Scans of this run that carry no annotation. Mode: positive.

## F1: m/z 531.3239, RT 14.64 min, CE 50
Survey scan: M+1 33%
70.065,1.000
112.087,0.243
124.164,0.159
502.257,0.180

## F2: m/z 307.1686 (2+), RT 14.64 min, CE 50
79.632,0.323
84.081,0.917
110.071,1.000
174.128,0.284
221.685,0.298
226.417,0.335
228.403,0.759
228.434,0.702
400.147,0.278

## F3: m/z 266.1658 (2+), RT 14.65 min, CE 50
60.056,0.077
62.530,0.047
63.476,0.047
64.120,0.040
67.054,0.074
69.070,0.085
70.029,0.067
70.065,0.729
72.081,0.051
84.081,1.000
86.096,0.122
88.039,0.054
110.071,0.215
112.087,0.115
127.603,0.041
129.102,0.175
130.086,0.143
130.522,0.041
138.126,0.044
147.112,0.066
157.109,0.100
174.135,0.065
225.172,0.128
228.420,0.157
242.198,0.083
249.134,0.068
270.192,0.040
280.994,0.043

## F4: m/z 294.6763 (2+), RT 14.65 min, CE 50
62.451,0.090
67.868,0.108
70.065,0.125
71.518,0.094
84.081,1.000
86.096,0.182
129.101,0.122
140.462,0.108
197.103,0.238
214.132,0.119
228.417,0.358
351.270,0.112
384.935,0.102

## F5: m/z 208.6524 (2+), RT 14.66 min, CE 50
50.520,0.068
53.553,0.081
60.044,0.164
70.065,0.761
71.186,0.072
74.383,0.066
84.044,0.121
84.081,0.636
86.097,0.178
112.087,0.099
125.072,0.078
130.086,0.084
132.323,0.077
144.700,0.077
171.925,0.066
228.396,0.337
228.429,1.000

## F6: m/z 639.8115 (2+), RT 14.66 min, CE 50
171.076,0.268
175.119,0.188
191.225,0.193
228.414,0.501
475.737,0.214
582.301,0.659
639.813,1.000
939.643,0.175

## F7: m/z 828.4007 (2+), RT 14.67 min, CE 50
171.076,0.249
228.395,0.203
228.427,1.000
388.220,0.121

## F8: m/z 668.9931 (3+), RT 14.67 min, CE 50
166.892,0.441
214.792,0.430
228.402,0.529
228.427,1.000
647.990,0.727
1141.079,0.611
1297.447,0.586

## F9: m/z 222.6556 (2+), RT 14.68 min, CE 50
60.056,0.393
62.311,0.075
63.635,0.083
70.065,1.000
86.097,0.203
126.260,0.086
157.244,0.106
175.119,0.129
214.148,0.085
228.401,0.116
228.430,0.244
265.902,0.089

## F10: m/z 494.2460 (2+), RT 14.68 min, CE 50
129.102,0.649
145.061,0.214
171.078,0.188
173.056,0.431
184.820,0.202
202.949,0.206
228.417,1.000
331.208,0.242
412.660,0.207
441.488,0.212
530.239,0.200

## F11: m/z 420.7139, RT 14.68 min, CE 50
70.065,1.000
72.080,0.540
76.097,0.524
91.099,0.469
101.004,0.540
142.968,0.599
173.127,0.618
242.217,0.492

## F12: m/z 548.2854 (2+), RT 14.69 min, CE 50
129.102,0.212
228.378,0.318
228.425,1.000
279.719,0.200
280.191,0.188
320.169,0.322
347.628,0.186
395.828,0.221
751.365,0.195

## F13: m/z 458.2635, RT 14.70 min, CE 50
70.065,0.430
129.103,0.459
228.402,0.813
228.431,1.000

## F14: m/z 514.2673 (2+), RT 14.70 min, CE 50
143.118,0.250
150.166,0.182
157.789,0.157
209.853,0.208
228.399,0.345
228.430,1.000
250.386,0.197
324.009,0.196
420.710,0.198
444.804,0.176
514.272,0.271
840.396,0.237

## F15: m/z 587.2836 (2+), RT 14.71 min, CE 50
171.078,0.331
175.119,0.302
204.995,0.250
228.405,1.000
228.436,0.420
327.223,0.223
501.262,0.258
691.381,0.250

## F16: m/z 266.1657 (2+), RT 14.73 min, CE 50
60.056,0.086
67.054,0.051
69.070,0.093
70.065,0.560
78.744,0.037
84.081,1.000
85.065,0.042
86.096,0.073
88.040,0.041
110.071,0.153
112.087,0.155
119.369,0.033
129.102,0.150
130.086,0.129
147.112,0.055
157.109,0.078
174.135,0.045
183.150,0.058
208.890,0.035
225.171,0.116
228.410,0.492
231.124,0.044
242.198,0.063
249.133,0.047
270.191,0.041
313.234,0.050
385.222,0.041
444.525,0.033

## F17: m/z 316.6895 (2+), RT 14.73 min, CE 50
70.065,0.221
72.080,0.076
74.060,0.102
84.081,1.000
86.096,0.196
111.889,0.048
129.102,0.137
130.087,0.135
147.113,0.118
163.342,0.047
164.205,0.044
199.107,0.056
221.471,0.060
228.394,0.183
228.426,0.949
229.137,0.050
233.187,0.048
241.129,0.169
258.157,0.050
486.268,0.070

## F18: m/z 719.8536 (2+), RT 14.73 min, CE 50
171.077,0.258
209.910,0.097
228.407,1.000
228.439,0.220
296.047,0.107
323.050,0.101
371.772,0.105
427.662,0.107
474.498,0.101
593.886,0.106
634.805,0.219
710.849,0.128
719.855,0.542

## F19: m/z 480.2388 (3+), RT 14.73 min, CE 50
171.077,0.263
176.447,0.241
228.409,1.000
228.458,0.263
279.954,0.234

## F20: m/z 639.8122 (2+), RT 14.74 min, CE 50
228.409,0.377
582.308,0.303
639.813,1.000
780.416,0.296
1090.199,0.300

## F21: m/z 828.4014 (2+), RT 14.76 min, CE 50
171.076,1.000
218.150,0.220
228.400,0.663
228.432,0.892
242.115,0.215
253.389,0.178
272.125,0.244
300.120,0.464
388.220,0.672
630.828,0.198
828.401,0.382
1240.601,0.607
1268.594,0.312
1622.067,0.199

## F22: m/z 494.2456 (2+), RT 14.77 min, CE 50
116.071,0.281
128.152,0.250
129.102,0.860
168.352,0.263
173.056,0.791
175.121,0.299
228.413,1.000
331.211,0.506
372.706,0.323
446.236,0.555
497.990,0.289
594.490,0.260
659.588,0.286
744.399,0.373
825.962,0.277

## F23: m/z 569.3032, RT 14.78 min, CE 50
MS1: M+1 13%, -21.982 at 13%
70.065,0.644
95.061,0.280
110.071,0.599
122.071,0.774
133.155,0.321
167.093,0.564
178.061,0.558
195.088,1.000
202.155,0.254
260.302,0.295
304.789,0.332
396.293,0.279

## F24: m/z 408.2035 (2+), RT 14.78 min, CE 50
87.728,0.137
106.734,0.124
188.099,0.142
228.409,1.000
228.440,0.269
484.745,0.162
572.244,0.163

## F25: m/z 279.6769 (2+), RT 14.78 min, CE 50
65.994,0.142
70.065,1.000
86.097,0.303
91.010,0.175
95.061,0.135
112.087,0.187
120.081,0.265
228.396,0.331
228.426,0.937

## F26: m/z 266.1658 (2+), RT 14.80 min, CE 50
70.065,0.421
71.049,0.086
72.081,0.059
72.257,0.063
84.081,1.000
86.096,0.089
110.063,0.105
110.071,0.461
112.086,0.109
129.102,0.168
130.086,0.122
148.406,0.062
157.109,0.065
228.423,0.481
231.124,0.160
242.198,0.069
248.550,0.068
249.136,0.108
279.944,0.067
283.881,0.062

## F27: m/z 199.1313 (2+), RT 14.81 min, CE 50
57.670,0.103
72.081,0.142
84.081,1.000
86.096,0.760
108.294,0.103
110.071,0.562
114.986,0.098
156.076,0.167
159.632,0.098
228.410,0.702

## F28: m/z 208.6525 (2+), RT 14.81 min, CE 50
63.250,0.096
69.070,0.149
70.065,0.654
84.044,0.155
84.081,1.000
86.096,0.162
130.087,0.100
156.929,0.081
160.167,0.074
166.023,0.077
228.404,0.379
228.435,0.221
269.145,0.078
293.139,0.080

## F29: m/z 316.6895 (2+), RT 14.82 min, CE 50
67.054,0.030
69.070,0.042
70.029,0.026
70.065,0.192
72.081,0.035
74.060,0.195
84.044,0.036
84.081,1.000
85.084,0.029
86.096,0.220
95.061,0.039
112.087,0.077
115.087,0.067
129.102,0.173
130.086,0.168
147.113,0.084
161.398,0.027
164.070,0.029
167.543,0.024
197.103,0.045
199.108,0.050
223.120,0.053
225.171,0.046
228.417,0.108
241.129,0.237
258.155,0.113
369.982,0.024
486.269,0.058

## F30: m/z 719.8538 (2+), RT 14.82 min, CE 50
158.092,0.047
171.077,0.221
175.119,0.077
228.417,0.437
541.261,0.137
626.292,0.219
634.800,0.307
635.304,0.100
719.856,1.000
984.456,0.090

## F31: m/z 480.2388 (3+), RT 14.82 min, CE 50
152.081,0.373
171.076,0.427
228.410,0.738
384.697,0.354
501.244,1.000
549.770,0.424
578.279,0.454
634.802,0.596
947.651,0.360

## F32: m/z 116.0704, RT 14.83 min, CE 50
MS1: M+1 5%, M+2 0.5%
70.065,1.000
116.070,0.205

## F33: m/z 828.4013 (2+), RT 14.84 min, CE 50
171.076,0.649
228.397,0.289
228.428,1.000
298.923,0.197
300.120,0.254
388.218,0.581
643.173,0.174
828.406,0.303
997.267,0.183
1240.599,0.323
1268.599,0.275

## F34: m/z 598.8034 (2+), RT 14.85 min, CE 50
176.109,0.226
228.399,0.489
228.430,1.000
484.088,0.224

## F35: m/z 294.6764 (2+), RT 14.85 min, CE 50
66.189,0.076
70.065,0.177
84.081,1.000
86.096,0.201
119.702,0.071
129.102,0.128
130.086,0.168
197.103,0.209
214.130,0.091
228.400,0.269
228.432,0.284
239.418,0.093
360.255,0.085
407.027,0.073

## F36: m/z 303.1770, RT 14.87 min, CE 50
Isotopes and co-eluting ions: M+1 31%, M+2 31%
70.065,0.279
71.867,0.051
89.685,0.063
159.576,0.060
228.392,0.076
228.417,1.000
303.181,0.071

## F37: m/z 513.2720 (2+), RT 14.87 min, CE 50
127.086,0.179
129.102,0.703
141.438,0.144
147.526,0.161
228.417,1.000
243.804,0.147
495.337,0.153

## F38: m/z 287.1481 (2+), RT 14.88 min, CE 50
61.193,0.102
70.029,0.178
70.065,0.602
74.060,0.279
83.060,0.127
84.081,0.295
85.094,0.093
95.060,0.133
99.692,0.112
110.071,1.000
112.087,0.156
116.034,0.183
120.081,0.403
122.071,0.124
147.502,0.126
185.104,0.297
228.417,0.607
232.142,0.129
325.216,0.099
378.642,0.104
379.209,0.181
487.892,0.108

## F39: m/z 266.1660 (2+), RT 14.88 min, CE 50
58.115,0.082
67.054,0.078
69.069,0.080
70.065,0.262
72.080,0.107
78.835,0.081
81.292,0.088
84.081,0.932
107.135,0.094
107.196,0.079
110.071,0.501
129.102,0.105
228.417,1.000
248.452,0.078

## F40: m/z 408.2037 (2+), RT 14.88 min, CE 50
117.683,0.090
125.799,0.077
188.198,0.082
228.418,1.000
244.169,0.086
329.149,0.082
431.368,0.080
444.187,0.124

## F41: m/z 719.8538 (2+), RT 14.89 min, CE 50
152.794,0.050
171.077,0.263
175.119,0.072
228.418,0.529
541.257,0.095
626.292,0.168
634.804,0.243
635.304,0.114
719.855,1.000
984.453,0.072

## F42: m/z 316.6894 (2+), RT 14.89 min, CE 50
70.065,0.238
72.081,0.068
74.060,0.146
75.775,0.059
83.783,0.052
84.081,1.000
86.096,0.210
95.061,0.065
97.109,0.050
100.106,0.056
106.397,0.062
129.102,0.221
130.086,0.185
138.067,0.073
147.113,0.062
197.105,0.058
199.108,0.084
228.410,0.299
241.130,0.216
258.156,0.118
408.569,0.059
486.270,0.096

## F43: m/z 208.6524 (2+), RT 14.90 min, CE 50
56.049,0.070
60.056,0.058
64.134,0.030
69.070,0.071
70.065,0.391
72.223,0.032
84.044,0.055
84.081,1.000
86.097,0.163
94.131,0.037
95.128,0.032
96.557,0.029
98.060,0.031
106.421,0.031
112.087,0.063
114.616,0.033
115.086,0.046
116.071,0.064
130.086,0.040
134.185,0.028
156.113,0.029
157.109,0.034
175.119,0.123
181.097,0.051
228.417,0.318
261.174,0.034
288.202,0.115

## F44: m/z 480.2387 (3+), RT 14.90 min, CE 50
171.077,0.595
228.401,0.419
228.426,0.864
334.034,0.382
435.072,0.370
501.241,1.000
578.275,0.880
634.799,0.543
998.241,0.433

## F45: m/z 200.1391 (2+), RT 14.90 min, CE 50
58.878,0.078
70.065,0.136
74.001,0.068
84.081,1.000
86.096,0.209
99.055,0.126
146.240,0.080
175.119,0.158
228.395,0.153
228.426,0.846
288.204,0.092

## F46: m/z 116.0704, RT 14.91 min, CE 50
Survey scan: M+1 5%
70.065,1.000
116.070,0.204

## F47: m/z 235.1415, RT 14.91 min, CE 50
56.049,0.044
84.081,1.000
85.084,0.942
110.071,0.043
129.102,0.040
130.106,0.051
218.122,0.022

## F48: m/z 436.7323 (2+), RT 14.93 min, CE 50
94.826,0.351
101.071,0.414
129.103,1.000
159.678,0.247
175.120,0.336
228.419,0.917
331.211,0.625
372.706,0.402
384.934,0.250
446.236,0.681
631.350,0.571
846.182,0.290

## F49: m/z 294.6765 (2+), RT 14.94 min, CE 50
64.714,0.065
65.031,0.060
70.065,0.091
82.010,0.060
84.081,0.427
148.914,0.079
228.423,1.000
419.512,0.067

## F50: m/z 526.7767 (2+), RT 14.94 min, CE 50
110.071,1.000
113.372,0.428
129.102,0.608
146.398,0.438
179.434,0.471
228.402,0.891
228.431,0.986
285.123,0.496
550.885,0.578
765.048,0.451
983.067,0.608

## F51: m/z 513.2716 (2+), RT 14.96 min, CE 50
111.949,0.172
115.192,0.153
129.103,1.000
199.483,0.147
228.393,0.276
228.424,0.832
244.163,0.174
301.189,0.181
472.216,0.151
769.385,0.296
784.877,0.156
964.710,0.160

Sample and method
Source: Escherichia coli
MS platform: Thermo Orbitrap Exploris 240
Treatment: untreated growth control
Material: culture supernatant
Time: 4 h
Strain: clinical isolate
Study: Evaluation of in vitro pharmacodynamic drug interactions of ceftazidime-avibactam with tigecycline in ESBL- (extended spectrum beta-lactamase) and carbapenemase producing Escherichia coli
